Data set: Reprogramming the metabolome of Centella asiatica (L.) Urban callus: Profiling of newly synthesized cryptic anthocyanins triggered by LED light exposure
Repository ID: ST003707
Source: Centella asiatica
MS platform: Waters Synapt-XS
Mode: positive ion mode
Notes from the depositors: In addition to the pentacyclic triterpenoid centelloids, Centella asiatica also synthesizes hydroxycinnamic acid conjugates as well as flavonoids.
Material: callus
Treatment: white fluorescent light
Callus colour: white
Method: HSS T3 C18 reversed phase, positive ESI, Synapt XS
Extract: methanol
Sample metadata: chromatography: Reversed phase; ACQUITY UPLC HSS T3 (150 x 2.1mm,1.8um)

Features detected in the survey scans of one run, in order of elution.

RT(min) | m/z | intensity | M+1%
9.19 | 390.168 | 7.3e2 | -
9.19 | 193.101 | 2.8e2 | -
9.19 | 337.120 | 2.4e2 | -
9.19 | 395.128 | 7.4e2 | -
9.19 | 403.149 | 2.5e2 | -
9.20 | 412.160 | 2.6e2 | -
9.20 | 476.214 | 2.3e2 | -
9.20 | 398.209 | 2.9e2 | -
9.20 | 373.140 | 2.6e2 | -
9.21 | 341.189 | 4.1e2 | -
9.21 | 249.081 | 4.1e2 | -
9.21 | 561.173 | 2.8e2 | -
9.22 | 395.168 | 6.2e2 | -
9.22 | 249.078 | 4.9e2 | -
9.22 | 305.142 | 4.0e2 | -
9.22 | 561.153 | 3.2e2 | -
9.22 | 341.184 | 5.3e2 | 21
9.22 | 222.093 | 3.4e2 | -
9.22 | 441.134 | 5.6e2 | -
9.22 | 534.164 | 4.1e2 | -
9.22 | 305.153 | 3.8e2 | -
9.22 | 571.335 | 2.4e2 | -
9.23 | 395.174 | 5.2e2 | -
9.23 | 290.108 | 4.1e2 | -
9.23 | 354.313 | 2.9e2 | -
9.23 | 485.208 | 3.0e2 | -
9.23 | 525.199 | 2.8e2 | -
9.23 | 187.141 | 2.8e2 | -
9.24 | 489.240 | 5.2e2 | 41
9.24 | 489.252 | 4.4e2 | -
9.24 | 385.120 | 4.6e2 | -
9.24 | 404.187 | 2.7e2 | -
9.25 | 470.333 | 5.3e2 | 27
9.26 | 389.077 | 7.1e2 | -
9.26 | 398.219 | 3.0e2 | -
9.26 | 411.119 | 2.7e2 | -
9.26 | 319.106 | 5.5e2 | -
9.26 | 724.225 | 5.0e2 | -
9.26 | 398.211 | 2.9e2 | -
9.26 | 476.213 | 2.6e2 | -
9.27 | 724.211 | 5.7e2 | 39
9.27 | 553.158 | 2.5e2 | -
9.27 | 724.199 | 5.3e2 | -
9.27 | 385.124 | 4.5e2 | -
9.29 | 280.116 | 2.6e2 | -
9.29 | 430.141 | 2.3e2 | -
9.29 | 247.186 | 2.9e2 | -
9.30 | 429.138 | 7.3e2 | -
9.30 | 312.178 | 3.1e2 | -
9.30 | 411.124 | 6.5e2 | 13
9.30 | 324.223 | 3.7e2 | 50
9.30 | 585.190 | 3.1e2 | -
9.31 | 158.973 | 2.7e2 | -
9.31 | 483.185 | 2.7e2 | -
9.31 | 378.231 | 3.0e2 | -
9.31 | 181.148 | 2.6e2 | -
9.32 | 209.144 | 7.0e2 | -
9.32 | 724.211 | 4.3e2 | -
9.32 | 471.181 | 3.9e2 | -
9.33 | 406.147 | 7.3e2 | -
9.33 | 406.141 | 6.4e2 | 24
9.33 | 194.128 | 2.6e2 | -
9.33 | 457.213 | 2.4e2 | -
9.34 | 224.146 | 3.6e2 | -
9.34 | 519.154 | 3.8e2 | -
9.34 | 171.163 | 2.6e2 | -
9.34 | 409.142 | 2.4e2 | -
9.35 | 549.180 | 2.9e2 | -
9.35 | 250.126 | 3.9e2 | -
9.36 | 250.124 | 3.0e2 | -
9.36 | 171.161 | 2.8e2 | -
9.36 | 552.163 | 2.7e2 | -
9.36 | 191.008 | 2.6e2 | -
9.36 | 446.205 | 5.3e2 | 28
9.36 | 231.190 | 3.6e2 | -
9.37 | 231.186 | 4.3e2 | -
9.37 | 318.202 | 2.8e2 | -
9.37 | 227.103 | 2.4e2 | -
9.38 | 451.155 | 6.2e2 | -
9.38 | 463.201 | 3.3e2 | -
9.38 | 318.207 | 3.0e2 | -
9.38 | 405.205 | 2.9e2 | -
9.38 | 330.229 | 2.9e2 | -
9.38 | 550.234 | 2.4e2 | 46
9.38 | 654.246 | 2.3e2 | -
9.38 | 578.197 | 3.4e2 | -
9.38 | 459.223 | 2.4e2 | -
9.39 | 446.198 | 4.0e2 | -
9.39 | 163.087 | 2.8e2 | -
9.39 | 463.193 | 2.6e2 | -
9.39 | 170.131 | 7.7e2 | -
9.39 | 210.127 | 3.3e2 | -
9.39 | 163.090 | 3.3e2 | -
9.39 | 411.161 | 2.5e2 | -
9.40 | 330.224 | 3.4e2 | -
9.40 | 187.142 | 2.4e2 | -
9.40 | 459.213 | 2.9e2 | -
9.40 | 409.149 | 2.4e2 | -
9.40 | 354.309 | 3.2e2 | -
9.41 | 204.082 | 6.9e2 | -
